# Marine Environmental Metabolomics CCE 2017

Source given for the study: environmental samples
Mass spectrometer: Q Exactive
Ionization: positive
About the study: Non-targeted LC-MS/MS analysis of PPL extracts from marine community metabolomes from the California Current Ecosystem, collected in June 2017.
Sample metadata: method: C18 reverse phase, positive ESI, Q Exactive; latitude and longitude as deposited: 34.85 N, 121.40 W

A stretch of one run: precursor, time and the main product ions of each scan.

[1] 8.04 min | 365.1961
Product m/z	intensity
81.0701	15.2
115.0754	21.5
119.0857	15.8
121.1015	16.6
123.0804	14.8
125.0599	16.3
127.0993	15.8
133.1013	16.4
139.0751	19.1
145.1015	14.0
147.1168	28.9
157.1013	20.0
159.1168	13.3
161.1326	14.8
171.1166	19.3
203.1068	16.5
213.1273	13.5
217.1226	31.0
227.1068	15.5
241.1222	13.8
245.1177	29.3
255.1746	21.6
259.1325	20.8
259.1693	17.7
273.1490	16.0
273.1847	49.1
283.1689	15.2
287.1281	14.1
291.1951	34.9
301.1436	15.3
301.1794	57.5
319.1902	43.1
329.1752	21.7
347.1482	17.7
347.1859	100.0
365.1949	84.0

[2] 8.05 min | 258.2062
Product m/z	intensity
81.0700	6.6
83.0848	4.5
95.0855	13.0
97.1012	5.6
109.1013	5.2
121.1012	9.9
135.1169	5.3
138.1277	4.9
177.1638	9.7
194.1904	26.0
195.1746	4.5
222.1847	4.3
240.1959	100.0

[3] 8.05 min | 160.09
Product m/z	intensity
102.0914	12.8
103.0947	43.2
104.0958	47.4
109.0466	4.8
113.9639	5.8
118.0519	4.3
126.0718	5.9
135.0770	16.2
137.0780	84.2
146.0833	100.0
158.0490	23.1

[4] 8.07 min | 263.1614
Product m/z	intensity
123.0417	13.4
157.1225	73.5
203.1063	3.4
245.1539	3.9
263.1619	100.0

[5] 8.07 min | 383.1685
Product m/z	intensity
172.9558	12.1
216.9821	100.0

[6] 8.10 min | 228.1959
Product m/z	intensity
79.0544	5.1
81.0701	38.6
83.0857	36.7
85.0649	5.8
91.0542	5.6
93.0699	12.8
95.0856	100.0
97.0648	8.7
97.1012	26.4
99.0805	4.0
105.0699	7.8
107.0856	7.7
109.1012	61.9
111.0805	10.3
111.1169	4.9
119.0856	19.5
121.1012	5.6
123.0803	5.7
123.1169	7.4
133.1013	23.3
135.1169	7.8
137.0961	8.2
147.1169	13.0
149.1327	7.4
151.1481	11.4
175.1482	74.0
193.1588	28.6
211.1696	8.1
228.1959	11.2

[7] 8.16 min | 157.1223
Product m/z	intensity
79.0544	3.5
81.0701	2.5
83.0492	1.1
83.0857	17.5
85.1013	17.1
87.0805	0.8
91.0542	1.5
93.0700	6.7
95.0493	1.2
95.0856	8.8
97.0650	3.0
97.1013	3.2
103.0545	0.9
111.0805	3.0
113.0962	7.9
115.9645	1.5
121.0649	4.0
121.1012	1.9
133.9746	0.8
139.0758	1.3
139.1121	1.5
142.0778	0.8
157.1225	100.0

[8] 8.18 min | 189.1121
Product m/z	intensity
83.0857	100.0
93.0700	4.6
111.0805	65.3
121.0650	4.1
129.0910	6.2
139.0754	25.7
143.1068	10.2
157.0862	27.5
189.1122	30.7

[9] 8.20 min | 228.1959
Product m/z	intensity
79.0544	4.4
81.0701	42.6
83.0857	35.6
85.0649	6.2
91.0543	5.7
93.0699	14.3
95.0856	100.0
97.0649	9.6
97.1012	28.0
105.0699	7.1
107.0856	9.8
109.1013	63.3
111.0805	11.7
111.1169	4.2
119.0856	19.7
121.1012	6.7
123.0805	5.8
123.1169	8.3
133.1012	22.3
135.1169	6.8
137.0962	9.0
147.1170	13.2
149.1325	8.1
151.1122	4.4
151.1482	11.7
175.1483	71.5
193.1588	28.0
211.1696	8.4
228.1961	11.7

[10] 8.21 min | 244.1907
Product m/z	intensity
81.0700	8.7
83.0856	10.0
93.0698	9.1
95.0854	4.9
97.0647	4.8
107.0854	7.5
111.0803	4.6
121.1011	5.5
149.1324	34.3
159.1168	7.0
166.1590	26.9
167.1430	15.7
177.1272	4.8
184.1695	5.7
194.1537	6.7
212.1644	100.0

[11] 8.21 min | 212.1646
Product m/z	intensity
79.0544	8.0
81.0700	28.7
83.0856	38.9
86.0601	6.2
93.0699	30.7
95.0855	13.4
96.0808	4.8
97.0648	14.1
97.1012	5.8
100.0757	9.8
107.0855	27.4
109.1012	9.3
110.0965	5.5
111.0805	14.1
114.0914	8.3
121.1012	17.6
123.1168	4.7
124.1121	4.2
135.1169	5.6
149.1326	67.6
159.1170	11.1
166.1591	98.4
167.1431	23.0
177.1274	4.7
184.1696	13.4
194.1539	8.2
212.1646	100.0

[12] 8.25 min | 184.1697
Product m/z	intensity
79.0544	8.1
81.0701	11.6
82.0733	2.3
83.0857	23.3
86.0599	5.4
86.0966	2.6
93.0698	8.4
95.0854	9.5
96.0889	3.3
97.0647	10.1
97.1011	6.6
100.0754	2.3
107.0858	14.9
109.1012	9.1
110.1043	2.3
111.0802	6.7
113.9639	3.1
114.0915	13.9
119.9610	2.4
121.1012	8.6
123.1168	6.6
124.0751	3.2
124.0836	2.6
124.1121	18.5
124.1205	7.2
125.0959	2.3
125.1326	2.4
137.9703	5.7
138.1361	3.4
141.0663	2.3
149.1326	30.7
166.1311	3.6
166.1587	2.2
167.1430	20.2
170.1180	11.0
184.1696	100.0

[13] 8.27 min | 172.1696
Product m/z	intensity
116.1070	20.4
130.1590	21.0
172.1695	100.0

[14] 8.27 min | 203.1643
Product m/z	intensity
79.0545	11.2
81.0701	19.6
83.0493	5.3
83.0857	45.5
93.0700	31.7
95.0856	26.0
97.0649	32.2
107.0856	39.8
109.1012	12.8
111.0805	32.5
111.1169	11.5
135.1169	100.0
139.0768	8.8
143.1067	5.3
153.1275	65.8
157.0863	10.4
189.1123	17.7

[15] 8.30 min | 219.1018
Product m/z	intensity
145.1013	7.6
147.0441	5.5
149.0234	11.0
155.0857	11.3
157.1225	21.7
159.0443	15.3
159.0806	15.5
159.1170	4.9
165.0700	13.1
173.0962	10.2
173.1326	5.4
183.0806	100.0
201.0911	79.2
219.1018	27.5

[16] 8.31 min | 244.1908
Product m/z	intensity
81.0701	7.4
83.0857	11.0
93.0700	7.9
95.0856	5.8
97.0650	4.3
107.0856	6.7
111.0805	4.2
121.1013	5.9
135.1168	4.8
149.1327	29.3
159.1170	4.9
166.1593	23.5
167.1433	13.1
177.1275	4.2
184.1698	4.5
209.1538	6.4
212.1647	100.0

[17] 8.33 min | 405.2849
Product m/z	intensity
79.0545	9.9
81.0702	11.9
83.0857	9.8
85.1014	16.4
91.0542	7.9
93.0700	14.5
95.0856	24.8
97.1013	8.4
105.0698	12.2
107.0856	10.4
111.0806	8.3
113.0963	18.9
119.0857	10.7
121.1013	12.2
125.0963	11.0
135.1173	8.7
139.1119	11.0
145.1010	7.8
147.1172	9.8
149.0964	9.8
157.1017	8.0
165.1278	24.9
171.1171	7.9
183.1380	9.7
203.1277	8.3
259.1545	11.6
259.2063	10.0
277.2161	100.0
281.1534	7.9
295.2269	25.0
327.1585	10.8
351.2536	19.6
369.2648	25.5
373.1659	11.2
387.1788	9.1
387.2199	8.9

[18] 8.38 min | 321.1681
Product m/z	intensity
93.0699	5.5
95.0855	5.4
107.0856	7.3
109.0649	5.3
109.1015	5.4
111.0806	5.4
119.0857	6.1
121.1012	6.8
123.0804	5.7
137.0962	5.2
145.1012	5.9
157.1010	6.9
159.1172	7.6
171.1169	5.5
173.0964	5.9
173.1331	5.6
187.1121	5.4
187.1483	6.8
197.1331	6.2
201.1276	6.8
215.1071	5.2
215.1433	7.4
229.1227	7.4
233.9910	12.9
243.1379	7.9
247.1327	6.2
252.0018	8.9
257.1537	9.5
261.1483	8.8
275.1639	14.5
275.2000	6.0
285.1478	6.4
289.1428	5.8
303.1582	14.5
303.1946	7.0
321.1677	100.0

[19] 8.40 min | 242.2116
Product m/z	intensity
79.0547	5.3
81.0701	60.7
83.0857	64.4
85.0650	6.6
91.0544	4.4
93.0701	10.7
95.0856	100.0
97.1013	49.5
105.0700	6.2
107.0856	22.5
109.1013	87.0
111.0804	13.6
111.1170	6.0
115.1119	9.6
119.0857	7.9
121.1015	12.8
122.1046	4.5
123.1169	41.8
125.0963	8.1
133.1013	19.3
137.1325	5.8
147.1170	16.6
149.1327	11.5
161.1330	4.5
165.0373	12.6
165.1282	5.5
179.1796	27.3
189.1640	52.2
197.1901	12.0
206.1267	4.8
207.1746	20.5
224.1368	5.1
224.1734	6.9
224.2014	4.9
225.1848	11.0
242.2122	32.7

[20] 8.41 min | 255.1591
Product m/z	intensity
95.0856	5.5
109.1013	15.5
125.0961	4.8
137.0962	6.5
139.0755	12.1
149.1327	11.3
151.1483	10.8
167.1432	8.5
191.1432	4.4
195.1382	100.0
255.1593	9.4

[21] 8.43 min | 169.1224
Product m/z	intensity
79.0545	7.3
81.0701	100.0
83.0857	23.1
85.0649	7.1
86.9558	6.6
91.0542	9.2
93.0700	20.3
95.0492	10.3
95.0856	27.9
99.0805	21.7
105.0700	14.8
107.0856	10.0
109.0650	15.8
109.1012	26.6
111.0806	9.4
113.0597	11.5
123.0807	8.0
123.1169	77.0
133.1014	22.0
151.1119	13.4
169.1224	22.7

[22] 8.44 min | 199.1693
Product m/z	intensity
79.0544	10.9
81.0700	75.9
83.0856	11.0
85.0649	12.6
93.0699	35.7
95.0855	28.0
97.1012	5.8
99.0804	9.1
107.0855	84.2
109.1012	8.6
111.0804	4.1
121.1012	67.8
123.1168	55.7
125.0961	8.3
135.1168	19.8
139.1117	6.9
163.1482	100.0
181.1587	5.3
199.1687	9.6

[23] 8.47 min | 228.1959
Product m/z	intensity
79.0544	7.5
81.0701	33.0
83.0857	9.5
84.0809	2.3
91.0543	7.2
93.0700	9.0
95.0856	45.2
97.0649	7.6
97.1012	3.6
99.0806	2.2
100.0758	2.7
105.0699	8.4
107.0856	4.4
109.1013	9.4
111.0805	3.8
114.0915	2.4
119.0856	15.2
121.1013	3.5
123.0805	2.2
133.1012	14.5
135.1169	7.6
137.0962	1.9
137.1326	3.3
149.1326	2.6
161.1327	24.4
175.1482	3.3
178.1591	5.8
179.1432	8.9
196.1697	27.9
211.1694	14.8
228.1960	100.0

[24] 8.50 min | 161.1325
Product m/z	intensity
79.0545	8.9
81.0701	11.5
91.0543	21.4
93.0700	9.4
95.0856	7.1
105.0700	38.1
107.0855	2.8
117.0701	2.5
119.0857	54.5
133.1013	41.7
143.0857	4.0
161.1327	100.0

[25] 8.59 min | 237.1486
Product m/z	intensity
81.0701	7.3
83.0493	16.8
93.0700	5.5
95.0855	4.3
105.0700	4.9
107.0856	5.3
109.0649	4.8
109.1013	4.9
111.0442	100.0
119.0857	18.1
121.1012	16.7
133.1013	9.3
135.1167	4.2
157.1013	4.9
159.1171	20.1
161.0963	6.2
173.1326	6.0
177.0916	6.0
177.1276	10.7
179.1068	6.8
183.1171	4.0
201.1274	5.4
205.1222	4.6
219.1383	14.7
237.1485	12.5

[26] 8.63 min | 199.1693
Product m/z	intensity
79.0544	9.8
81.0701	74.3
83.0857	16.4
85.0649	12.1
93.0699	21.2
95.0856	26.5
97.1012	5.9
99.0805	11.9
107.0856	39.1
109.1013	10.8
121.1012	30.6
123.1168	31.5
125.0962	3.6
135.1168	10.2
137.1325	4.6
163.1483	36.6
199.1692	100.0

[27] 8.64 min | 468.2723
Product m/z	intensity
81.0701	4.1
85.1013	6.5
95.0857	15.1
97.1014	7.0
101.0600	26.8
102.0630	4.9
107.0855	4.3
109.1014	4.0
111.1167	4.7
113.0961	16.5
121.1009	6.3
123.1168	4.3
133.1012	6.0
147.1168	5.8
161.1338	5.2
165.0897	4.2
217.1955	10.6
225.2216	4.7
235.2054	5.9
271.2269	35.1
296.2556	4.1
327.2528	100.0
407.2202	41.8
447.3462	5.1

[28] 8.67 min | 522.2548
Product m/z	intensity
83.0494	15.2
97.0651	4.8
101.0598	15.5
111.0442	70.0
115.0757	23.0
129.0548	47.0
143.0706	35.4
147.0649	4.1
161.0812	31.9
175.1486	5.0
185.0811	65.8
193.1586	4.2
199.0967	4.7
217.1073	38.6
228.1963	6.4
345.1545	82.6
359.1707	100.0
447.3449	6.2
486.3789	4.2
522.2498	14.6

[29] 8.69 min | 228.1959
Product m/z	intensity
81.0702	29.6
83.0858	22.2
85.0652	4.2
91.0545	4.0
93.0703	11.7
95.0857	69.0
97.0649	6.0
97.1013	15.8
99.0442	46.7
105.0702	6.4
107.0855	7.3
109.1014	41.7
111.0804	8.0
119.0858	13.1
121.1014	6.1
123.0807	4.7
123.1170	6.5
130.1593	100.0
133.1013	15.0
135.1169	6.0
137.0963	5.8
146.9615	4.0
147.1170	9.8
151.1481	6.9
155.0719	6.8
155.1074	6.8
163.9402	8.8
175.1485	43.3
181.9517	6.5
193.1590	17.5
211.1700	7.1
228.1965	34.2

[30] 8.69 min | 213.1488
Product m/z	intensity
81.0702	4.7
83.0858	6.0
109.0651	5.3
111.0806	4.1
127.0756	100.0
135.1170	6.3
139.0756	12.2
171.1382	4.1
172.1699	20.3
195.1383	51.4
213.1484	15.8

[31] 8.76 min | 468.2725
Product m/z	intensity
81.0702	6.3
83.0857	5.1
95.0857	9.7
97.1013	7.7
101.0598	14.5
109.1012	11.9
111.1169	4.9
123.1170	4.8
127.1119	19.8
217.1958	10.9
235.2056	7.6
253.2166	7.1
271.2268	21.7
296.2575	6.8
327.2531	100.0
407.2200	50.7
450.2574	4.3
468.2715	4.9

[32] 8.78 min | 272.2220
Product m/z	intensity
81.0701	7.2
83.0857	4.2
93.0702	4.1
95.0857	12.0
97.1013	4.0
109.1015	7.6
121.1014	6.9
135.1170	8.0
138.1279	4.8
152.1437	7.3
191.1799	7.9
208.2063	19.1
236.2018	4.3
254.2117	100.0

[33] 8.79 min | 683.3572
Product m/z	intensity
145.8730	2.1
163.0735	11.2
177.0883	17.4
207.0991	3.6
245.0401	2.1
261.1083	3.5
273.1021	2.8
289.2153	2.9
293.1316	4.1
337.1604	17.0
369.1855	4.5
413.2112	4.4
651.3285	14.1
683.3601	100.0

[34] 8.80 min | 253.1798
Product m/z	intensity
85.0650	5.1
95.0492	88.3
109.0649	5.4
119.0857	6.0
121.1013	9.6
127.0755	100.0
145.1013	6.3
161.1326	5.8
163.1119	8.2
179.1432	9.8
185.1327	4.7
203.1433	7.8
221.1540	13.0

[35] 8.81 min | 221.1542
Product m/z	intensity
95.0492	100.0
95.0857	4.6
105.0700	5.8
107.0856	4.7
119.0857	9.3
121.1013	8.8
133.1014	4.8
143.0858	5.6
145.1014	8.2
147.0807	5.3
159.1171	4.8
161.0963	9.1
161.1328	9.9
163.1119	8.8
177.1276	5.2
185.1328	10.9
203.1434	13.7
221.1526	40.8

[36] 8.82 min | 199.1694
Product m/z	intensity
79.0545	12.1
81.0701	90.0
83.0858	21.7
85.0650	28.0
93.0700	30.9
95.0857	33.3
97.0650	4.0
97.1013	11.8
99.0806	16.8
107.0857	55.7
109.1014	46.2
111.0806	5.1
111.1169	5.2
121.1013	37.2
123.1170	44.5
125.0027	4.8
125.0964	5.7
135.1169	12.3
137.1325	4.9
158.1541	4.2
163.1484	47.8
181.1591	8.1
199.1693	100.0

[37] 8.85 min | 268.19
Product m/z	intensity
95.0858	16.2
96.0809	46.1
114.0917	16.0
123.0807	41.4
126.0916	10.5
236.1649	100.0

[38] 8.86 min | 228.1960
Product m/z	intensity
81.0702	42.9
83.0858	45.7
85.0650	6.0
91.0543	5.2
93.0701	15.8
95.0857	100.0
97.0649	11.5
97.1014	29.2
105.0702	5.8
107.0856	11.5
109.1014	64.7
111.0806	13.2
119.0858	15.3
121.1014	8.2
123.0805	6.0
123.1170	7.0
125.0965	5.2
130.0101	5.3
133.1014	23.7
135.1170	9.1
137.0962	8.3
147.1176	10.1
149.1330	5.8
151.1485	7.6
161.1328	8.5
163.1489	16.5
175.1485	62.4
181.1590	7.8
193.1592	25.3
195.0125	5.6
198.1852	10.5
211.1688	9.7
228.1963	10.7

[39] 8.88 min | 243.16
Product m/z	intensity
81.0701	18.6
91.0544	9.8
95.0858	4.3
97.0650	5.2
105.0700	15.0
107.0857	5.8
119.0857	14.4
121.1013	10.2
123.1170	15.8
133.1014	7.1
147.1170	84.5
157.1015	16.5
165.1277	40.2
175.1120	23.2
193.1226	13.6
211.1332	6.2
226.0815	10.6
229.1439	100.0

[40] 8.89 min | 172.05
Product m/z	intensity
109.1013	12.1
121.0048	31.4
130.0101	100.0
139.0154	20.3
149.0235	9.0
